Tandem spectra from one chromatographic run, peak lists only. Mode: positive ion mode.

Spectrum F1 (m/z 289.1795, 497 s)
strong (>30%): 289.1795 271.1694 151.0756 85.0286
medium (5-30%): 213.1275 191.1069 187.1484 177.0914 171.1172 165.0912 145.1013 133.1013 125.0598 109.0650

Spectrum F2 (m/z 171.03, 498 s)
strong (>30%): 148.0186 130.0081 120.0237 97.0077
medium (5-30%): 78.9973
weak (<5%): 102.0130

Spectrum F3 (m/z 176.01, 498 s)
strong (>30%): 125.0026 106.9920
medium (5-30%): 176.0136 166.0293 158.0031 148.0186 97.0077
weak (<5%): 138.0342 130.0080 78.9973

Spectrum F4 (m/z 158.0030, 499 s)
strong (>30%): 125.0024 106.9919 97.0076
medium (5-30%): 78.9972
weak (<5%): 148.0184 130.0078

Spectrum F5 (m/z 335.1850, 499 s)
strong (>30%): 335.1843 303.1590
medium (5-30%): 317.1747 299.1641 271.1696 157.1015 151.0756 135.0806 133.1014 121.1011 109.1012 109.0650 107.0856 105.0701

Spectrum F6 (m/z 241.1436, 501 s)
strong (>30%): 241.1434 223.1331 205.1226 181.1225 163.1120 135.1169 125.0963 121.1013
medium (5-30%): 177.1276 159.1171 145.1013 123.0806 119.0856 107.0856

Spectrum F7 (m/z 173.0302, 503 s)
strong (>30%): 150.0142 122.0192
medium (5-30%): 132.0036 99.0033
weak (<5%): 173.0302 145.0353 97.0076

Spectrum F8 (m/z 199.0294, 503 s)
strong (>30%): 158.0029 125.0025 106.9919
medium (5-30%): 176.0134 97.0076
weak (<5%): 148.0185 130.0079 78.9972

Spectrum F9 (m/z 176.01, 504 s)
strong (>30%): 125.0026 106.9920
medium (5-30%): 176.0136 166.0292 158.0031 148.0186 97.0077
weak (<5%): 138.0342 130.0080 78.9972

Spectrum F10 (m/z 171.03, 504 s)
strong (>30%): 148.0186 130.0081 120.0237 97.0077
medium (5-30%): 78.9973
weak (<5%): 102.0130

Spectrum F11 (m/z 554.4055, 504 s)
strong (>30%): 554.4063
medium (5-30%): 536.3953 518.3839 500.3725 462.3599 444.3475 312.2163 238.1800 156.1022 95.0859
weak (<5%): 480.3676 294.2054 110.0966 107.0857

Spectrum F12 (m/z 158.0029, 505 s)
strong (>30%): 125.0024 106.9919 97.0076
medium (5-30%): 78.9972
weak (<5%): 148.0184 130.0078 120.0236

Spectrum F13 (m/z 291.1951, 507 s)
strong (>30%): 291.1952 207.1384 189.1276 151.0756 111.0806
medium (5-30%): 273.1838 231.1385 217.1219 197.1174 135.1171 123.0806 107.0857 95.0856 93.0700

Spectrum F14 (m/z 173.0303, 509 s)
strong (>30%): 150.0143 122.0193
medium (5-30%): 132.0036 99.0033
weak (<5%): 173.0302 145.0354 97.0077

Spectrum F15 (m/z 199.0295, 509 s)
strong (>30%): 158.0030 125.0025 106.9920
medium (5-30%): 176.0135 97.0077
weak (<5%): 148.0186 130.0079 78.9972

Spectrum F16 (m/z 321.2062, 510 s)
strong (>30%): 321.2056 303.1593 275.1060 229.1593 211.1486 187.1481 169.1013 145.1014 143.0856 133.1013 131.0858 119.0856 105.0699 91.0543

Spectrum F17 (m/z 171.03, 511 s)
strong (>30%): 148.0186 130.0081 120.0237 97.0077
medium (5-30%): 78.9973
weak (<5%): 102.0131

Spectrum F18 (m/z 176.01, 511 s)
strong (>30%): 125.0026 106.9921
medium (5-30%): 176.0136 166.0293 158.0031 148.0186 97.0077
weak (<5%): 138.0342 130.0080 78.9973

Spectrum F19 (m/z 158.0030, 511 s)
strong (>30%): 125.0024 106.9919 97.0076
medium (5-30%): 78.9972
weak (<5%): 158.0029 148.0184 130.0078 120.0236

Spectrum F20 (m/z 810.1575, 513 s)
strong (>30%): 554.3331
medium (5-30%): 810.1548 682.2513 184.0735 104.1071
weak (<5%): 295.9006 132.1020 119.9559 117.0701 95.0495 93.0702 91.0544 85.9542 79.0546

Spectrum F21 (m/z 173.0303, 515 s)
strong (>30%): 150.0142 122.0192
medium (5-30%): 132.0036 99.0033
weak (<5%): 173.0302 145.0353 97.0077

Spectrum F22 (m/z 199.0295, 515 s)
strong (>30%): 158.0030 125.0026 106.9920
medium (5-30%): 176.0135 97.0077
weak (<5%): 148.0186 130.0079 78.9972

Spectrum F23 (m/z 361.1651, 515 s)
strong (>30%): 361.1651
medium (5-30%): 301.1436 283.1332 259.1330 243.1020 241.1227 240.1150 218.0943 217.0867 215.1070 203.0704 201.0913
weak (<5%): 225.0914 197.0964

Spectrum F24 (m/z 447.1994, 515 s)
strong (>30%): 447.1990 387.1786 304.1281
medium (5-30%): 289.1047 261.1098 259.0941
weak (<5%): 355.1544 303.1215 272.1023 149.0972 133.1025

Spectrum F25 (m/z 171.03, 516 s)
strong (>30%): 148.0187 130.0081 120.0237 97.0077
medium (5-30%): 78.9973
weak (<5%): 102.0131

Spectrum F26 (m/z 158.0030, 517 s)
strong (>30%): 125.0025 106.9919 97.0076
medium (5-30%): 78.9972
weak (<5%): 148.0185 130.0078

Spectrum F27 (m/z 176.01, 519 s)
strong (>30%): 125.0026 106.9921
medium (5-30%): 176.0136 166.0293 158.0031 148.0186 97.0077
weak (<5%): 138.0342 130.0080 78.9973

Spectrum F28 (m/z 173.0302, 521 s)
strong (>30%): 150.0142 122.0192
medium (5-30%): 132.0036 99.0033
weak (<5%): 173.0302 145.0353 97.0076

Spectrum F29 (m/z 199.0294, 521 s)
strong (>30%): 158.0030 125.0026 106.9920
medium (5-30%): 176.0135 97.0077
weak (<5%): 148.0186 130.0079 78.9972

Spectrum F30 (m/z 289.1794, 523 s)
strong (>30%): 289.1794 271.1693 151.0757 133.1013 85.0286
medium (5-30%): 243.2514 213.1276 191.1070 187.1484 171.1170 145.1013 125.0599 109.0649 88.0759

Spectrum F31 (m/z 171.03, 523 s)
strong (>30%): 148.0186 130.0081 120.0237 97.0077
medium (5-30%): 78.9973
weak (<5%): 102.0131

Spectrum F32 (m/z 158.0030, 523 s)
strong (>30%): 125.0025 106.9919 97.0076
medium (5-30%): 78.9972
weak (<5%): 158.0029 148.0185 130.0078 120.0236

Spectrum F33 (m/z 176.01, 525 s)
strong (>30%): 125.0026 106.9920
medium (5-30%): 176.0136 166.0293 158.0031 148.0186 97.0077
weak (<5%): 138.0342 130.0080 78.9973

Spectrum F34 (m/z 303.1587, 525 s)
strong (>30%): 303.1589 245.1175 203.1069
medium (5-30%): 261.1487 243.1381 227.1071 202.0990 201.0912 187.0757 177.0550 175.1120 161.0964 161.0600 83.0858

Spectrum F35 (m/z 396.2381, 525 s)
strong (>30%): 179.1434 165.0912 139.1119 95.0493 83.0494
medium (5-30%): 396.2385 378.2280 163.1123 137.0962 123.0805 121.1013 115.0756 107.0857 95.0856

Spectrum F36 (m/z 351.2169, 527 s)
strong (>30%): 235.1332
medium (5-30%): 351.2167 207.1383 175.1122
weak (<5%): 319.2266 287.1996 217.1227 189.1274 179.0707 161.0968 151.0754 149.0963 107.0859

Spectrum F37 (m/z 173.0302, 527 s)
strong (>30%): 150.0142 122.0192
medium (5-30%): 132.0036 99.0033
weak (<5%): 173.0302 145.0354 97.0077

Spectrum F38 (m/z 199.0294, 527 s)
strong (>30%): 158.0030 125.0025 106.9920
medium (5-30%): 176.0135 97.0076
weak (<5%): 148.0185 130.0079 78.9972

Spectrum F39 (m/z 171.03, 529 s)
strong (>30%): 148.0186 130.0081 120.0237 97.0077
medium (5-30%): 78.9973
weak (<5%): 102.0130

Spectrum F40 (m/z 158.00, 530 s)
strong (>30%): 125.0024 106.9919 97.0076
medium (5-30%): 78.9972
weak (<5%): 158.0029 148.0184 130.0078 120.0236

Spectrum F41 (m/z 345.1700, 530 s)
strong (>30%): 345.1686 301.1794 265.1431 235.1329 211.1808 209.0811 111.0443 93.0700 83.0494
medium (5-30%): 207.1381 191.0705 163.1121 137.0601 121.0650

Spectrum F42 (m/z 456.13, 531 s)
strong (>30%): 456.1324 420.1557
medium (5-30%): 384.1795
weak (<5%): 366.1667 293.1754 161.0960 145.1016 133.1013 119.0859 107.0857 105.0700 95.0857 93.0704 81.0701

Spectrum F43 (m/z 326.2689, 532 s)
strong (>30%): 308.2582 181.1590 82.0654
medium (5-30%): 290.2480 278.2477 112.0759 110.0602 97.1014 94.0652 93.0701 83.0858 81.0702 80.0498
weak (<5%): 302.9459

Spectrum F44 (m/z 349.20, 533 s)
strong (>30%): 349.2007 331.1910 285.1849 257.1542 219.1019 139.0755
medium (5-30%): 313.1797 275.1634 247.0971 229.1220 221.1172 203.1070 193.0867 95.0856

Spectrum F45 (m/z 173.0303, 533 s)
strong (>30%): 150.0142 122.0192
medium (5-30%): 132.0036 99.0033
weak (<5%): 173.0301 145.0353 97.0076

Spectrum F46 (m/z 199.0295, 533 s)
strong (>30%): 158.0030 125.0026 106.9920
medium (5-30%): 176.0135 97.0077
weak (<5%): 148.0186 130.0079 78.9972

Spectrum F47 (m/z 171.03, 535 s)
strong (>30%): 148.0187 130.0081 120.0237 97.0077
medium (5-30%): 78.9973
weak (<5%): 102.0130

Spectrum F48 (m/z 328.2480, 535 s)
strong (>30%): 328.2483 176.1283 158.1178
medium (5-30%): 310.2372 140.1071
weak (<5%): 141.0911 135.1168 123.0805 99.0805 98.0965 98.0601 95.0856 81.0701

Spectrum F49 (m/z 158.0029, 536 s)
strong (>30%): 125.0026 106.9920 97.0077
medium (5-30%): 78.9973
weak (<5%): 148.0186 130.0085 120.0237

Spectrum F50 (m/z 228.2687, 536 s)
strong (>30%): 228.2690 149.0236
weak (<5%): 213.0501 209.9929 203.0297 187.0346 186.9780 185.0191 177.0558 175.0348 105.0337 101.1157 100.1121 85.1014

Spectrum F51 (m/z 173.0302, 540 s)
strong (>30%): 150.0142 122.0192
medium (5-30%): 132.0035 99.0033
weak (<5%): 173.0301 145.0353 97.0076

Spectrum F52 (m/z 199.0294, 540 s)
strong (>30%): 158.0030 125.0025 106.9920
medium (5-30%): 176.0135 97.0077
weak (<5%): 148.0185 130.0079 78.9972

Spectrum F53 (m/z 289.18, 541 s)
strong (>30%): 289.1797 271.1693 149.0600
medium (5-30%): 229.1589 191.1066 189.1277 187.1122 151.0754 149.0966 145.1013 121.1013 119.0858 109.0650 95.0856

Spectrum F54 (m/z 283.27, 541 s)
strong (>30%): 254.2481 240.2325 211.0548
medium (5-30%): 257.0603 255.0446 239.0500 236.9746 229.0653 229.0302 218.9642 211.0203 201.0340 183.0234 105.0335

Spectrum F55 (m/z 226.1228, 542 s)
strong (>30%): 91.0544
medium (5-30%): 226.1231 181.1014 148.0759
weak (<5%): 184.9697

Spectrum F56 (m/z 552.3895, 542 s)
strong (>30%): 552.3903 310.2009 236.1649
medium (5-30%): 534.3801 516.3718 292.1908 218.1544 156.1020 123.0807 95.0492
weak (<5%): 478.3534 107.0856 102.0552 95.0856

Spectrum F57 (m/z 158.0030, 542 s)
strong (>30%): 125.0024 106.9919 97.0076
medium (5-30%): 78.9972
weak (<5%): 148.0184 130.0078 120.0236

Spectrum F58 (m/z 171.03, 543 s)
strong (>30%): 148.0187 130.0081 120.0237 97.0077
medium (5-30%): 78.9973
weak (<5%): 102.0130

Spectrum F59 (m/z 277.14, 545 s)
strong (>30%): 231.1384 230.9572 212.9465 84.9599
medium (5-30%): 277.1430 259.1324 241.1228 235.9630 217.1227 215.1074 203.1067 189.0914 165.0914 102.9704

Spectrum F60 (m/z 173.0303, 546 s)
strong (>30%): 150.0142 122.0193
medium (5-30%): 132.0036 99.0033
weak (<5%): 173.0302 145.0354 97.0077

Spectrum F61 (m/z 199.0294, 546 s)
strong (>30%): 158.0030 125.0026 106.9920
medium (5-30%): 176.0135 97.0077
weak (<5%): 148.0186 130.0079 78.9972

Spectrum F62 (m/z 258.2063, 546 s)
strong (>30%): 226.1806
medium (5-30%): 223.1698 216.9689 181.1589 180.1751 173.1328 163.1484 121.1013 107.0857 95.0857 83.0858 81.0702
weak (<5%): 97.1013 93.0699

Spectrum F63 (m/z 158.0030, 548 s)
strong (>30%): 125.0025 106.9919 97.0076
medium (5-30%): 78.9972
weak (<5%): 158.0029 148.0185 130.0078 120.0236

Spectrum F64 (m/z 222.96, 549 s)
strong (>30%): 149.0236
medium (5-30%): 222.9614 199.9968 178.9714 177.0549 176.9809

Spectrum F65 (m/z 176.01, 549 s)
strong (>30%): 125.0027 106.9921
medium (5-30%): 176.0136 166.0293 158.0031 148.0187 97.0077
weak (<5%): 138.0343 130.0081 120.0237 78.9973

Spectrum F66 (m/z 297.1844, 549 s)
strong (>30%): 297.1847 247.1695 119.0858
medium (5-30%): 274.1383 265.1432 251.1804 209.1331 205.1223 191.1070 159.1172 145.1011 133.1014 121.1013 107.0858

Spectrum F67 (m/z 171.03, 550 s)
strong (>30%): 148.0187 130.0081 120.0237 97.0077
medium (5-30%): 78.9973
weak (<5%): 102.0131

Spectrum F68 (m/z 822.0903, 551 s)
strong (>30%): 184.0736
medium (5-30%): 124.9996 104.1070 86.0966

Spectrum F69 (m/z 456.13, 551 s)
strong (>30%): 456.1323 420.1554
medium (5-30%): 384.1781
weak (<5%): 424.2874 109.1011 107.0855

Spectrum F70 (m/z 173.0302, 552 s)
strong (>30%): 150.0142 122.0192
medium (5-30%): 132.0035 99.0032
weak (<5%): 173.0301 145.0353 97.0076

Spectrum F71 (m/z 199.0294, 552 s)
strong (>30%): 158.0030 125.0025 106.9920
medium (5-30%): 176.0135 97.0077
weak (<5%): 148.0186 130.0079 78.9972

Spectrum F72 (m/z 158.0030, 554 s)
strong (>30%): 125.0025 106.9919 97.0076
medium (5-30%): 78.9972
weak (<5%): 148.0185 130.0078 120.0236

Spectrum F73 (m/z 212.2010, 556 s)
strong (>30%): 212.2013 206.9839 188.9734
medium (5-30%): 170.9622 170.1541 88.9528
weak (<5%): 186.9775 178.9895 147.9448 83.0857

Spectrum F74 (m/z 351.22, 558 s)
strong (>30%): 235.1333
medium (5-30%): 351.2167 291.1959 259.2060 207.1389
weak (<5%): 319.1906 241.1957 189.1275 175.1121 161.1325 121.1015 119.0858 105.0701 95.0857

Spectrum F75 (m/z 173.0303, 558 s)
strong (>30%): 150.0142 122.0193
medium (5-30%): 132.0036 99.0033
weak (<5%): 173.0302 145.0354 97.0077

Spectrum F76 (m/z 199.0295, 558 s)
strong (>30%): 158.0031 125.0026 106.9920
medium (5-30%): 176.0135 97.0077
weak (<5%): 148.0186 130.0079 78.9972

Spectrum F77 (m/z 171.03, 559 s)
strong (>30%): 148.0186 130.0081 120.0237 97.0077
medium (5-30%): 78.9973
weak (<5%): 102.0131

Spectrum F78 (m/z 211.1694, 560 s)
strong (>30%): 175.1485 133.1014 119.0857 109.1014 95.0857 83.0858 81.0702
medium (5-30%): 193.1592 169.1226 107.0857 105.0701 97.1013 93.0700 85.0287

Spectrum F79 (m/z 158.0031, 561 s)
strong (>30%): 125.0025 106.9919 97.0076
medium (5-30%): 78.9972
weak (<5%): 148.0185 130.0079 120.0237

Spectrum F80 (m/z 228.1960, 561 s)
strong (>30%): 193.1590 175.1484 109.1013 95.0856 83.0857 81.0701
medium (5-30%): 228.1964 151.1483 147.1170 133.1013 119.0857 111.0805 97.1013 93.0700

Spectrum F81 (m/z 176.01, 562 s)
strong (>30%): 125.0026 106.9920
medium (5-30%): 176.0136 166.0293 158.0031 148.0186 97.0077
weak (<5%): 138.0343 130.0080 120.0238 78.9973

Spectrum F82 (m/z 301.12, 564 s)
strong (>30%): 283.1692 255.1731 243.1384 205.1231 187.1126 159.1175 159.0210 149.0599 145.1017 121.1013 119.0858 107.0857 95.0859 85.0286

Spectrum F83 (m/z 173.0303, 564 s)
strong (>30%): 150.0142 122.0192
medium (5-30%): 132.0036 99.0033
weak (<5%): 173.0302 145.0354 97.0076

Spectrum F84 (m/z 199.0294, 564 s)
strong (>30%): 158.0030 125.0026 106.9920
medium (5-30%): 176.0135 97.0077
weak (<5%): 148.0186 130.0079 78.9972

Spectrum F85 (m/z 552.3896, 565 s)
strong (>30%): 552.3906 534.3799
medium (5-30%): 516.3666 478.3516 310.2018 196.1336 184.0739 156.1026 121.1013 119.0858 104.1072 95.0859 95.0496 81.0702

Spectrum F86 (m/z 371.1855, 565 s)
strong (>30%): 371.1837 109.0649
medium (5-30%): 235.1322 215.0714 173.0969 163.1126 149.0594 137.0598 119.0858 105.0701 95.0855 95.0493 91.0541 81.0702

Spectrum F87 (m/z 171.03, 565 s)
strong (>30%): 148.0186 130.0081 120.0237 97.0077
medium (5-30%): 78.9973
weak (<5%): 102.0131

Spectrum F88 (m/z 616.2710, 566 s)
strong (>30%): 488.3587 470.3481 236.1495
medium (5-30%): 616.2727 557.1664 452.3377 144.1017 104.1072
weak (<5%): 498.1499 184.0737 162.1127 133.1010 95.0858 81.0700

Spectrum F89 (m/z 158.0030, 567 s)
strong (>30%): 125.0025 106.9920 97.0076
medium (5-30%): 78.9972
weak (<5%): 148.0185 130.0079 120.0237

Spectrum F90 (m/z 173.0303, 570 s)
strong (>30%): 150.0142 122.0192
medium (5-30%): 173.0301 132.0035 99.0033
weak (<5%): 145.0353 104.0085 97.0076

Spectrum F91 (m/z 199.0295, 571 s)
strong (>30%): 158.0030 125.0025 106.9920
medium (5-30%): 176.0135 97.0077
weak (<5%): 148.0186 130.0079 78.9972

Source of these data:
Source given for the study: Pseudonitzschia
Instrument: Q-Exactive
Sample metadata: extract: unfiltered; setting: coastal seawater site; material: coastal seawater dissolved organic matter
Project: Pseudonitzschia Metabolomes
